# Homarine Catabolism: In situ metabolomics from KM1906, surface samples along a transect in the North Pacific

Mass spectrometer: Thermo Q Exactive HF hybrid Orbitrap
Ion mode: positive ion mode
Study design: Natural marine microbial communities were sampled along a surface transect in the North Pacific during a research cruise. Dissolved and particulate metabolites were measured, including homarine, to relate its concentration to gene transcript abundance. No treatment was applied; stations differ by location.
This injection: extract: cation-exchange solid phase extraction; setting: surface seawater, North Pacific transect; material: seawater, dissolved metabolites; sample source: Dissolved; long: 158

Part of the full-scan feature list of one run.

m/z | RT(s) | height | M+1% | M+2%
106.053 | 336 | 3.3e4 | - | -
116.053 | 336 | 2.4e4 | - | -
166.086 | 337 | 4.8e4 | - | -
236.113 | 337 | 3.5e4 | - | -
213.160 | 337 | 3.4e4 | - | -
125.083 | 337 | 2.6e4 | - | -
227.292 | 338 | 4.4e4 | - | -
155.107 | 338 | 2.7e4 | - | -
78.034 | 339 | 3.8e4 | - | -
318.028 | 339 | 3.1e4 | - | -
187.126 | 339 | 3.1e4 | - | -
353.936 | 340 | 3.6e4 | - | -
140.107 | 340 | 3.4e4 | - | -
248.164 | 340 | 2.6e4 | - | -
162.055 | 341 | 6.2e4 | - | -
163.056 | 341 | 2.6e4 | - | -
228.232 | 342 | 4.0e4 | - | -
680.481 | 342 | 3.4e4 | - | -
139.058 | 342 | 6.9e4 | - | -
193.134 | 343 | 3.0e4 | - | -
105.045 | 344 | 4.0e4 | - | -
262.144 | 344 | 2.1e4 | - | -
140.640 | 345 | 6.5e4 | - | -
96.077 | 345 | 4.8e4 | - | -
82.053 | 345 | 4.6e4 | - | -
142.521 | 345 | 2.9e4 | - | -
198.128 | 345 | 2.5e4 | - | -
225.134 | 345 | 2.1e4 | - | -
141.510 | 346 | 5.6e4 | - | -
85.051 | 346 | 4.0e4 | - | -
357.098 | 346 | 3.9e4 | - | -
107.061 | 347 | 4.4e4 | - | -
120.056 | 347 | 4.3e4 | - | -
173.130 | 347 | 3.7e4 | - | -
109.076 | 347 | 3.3e4 | - | -
185.165 | 347 | 3.2e4 | - | -
313.176 | 347 | 2.7e4 | - | -
96.056 | 348 | 5.2e4 | - | -
97.051 | 348 | 4.8e4 | - | -
708.511 | 348 | 4.0e4 | - | -
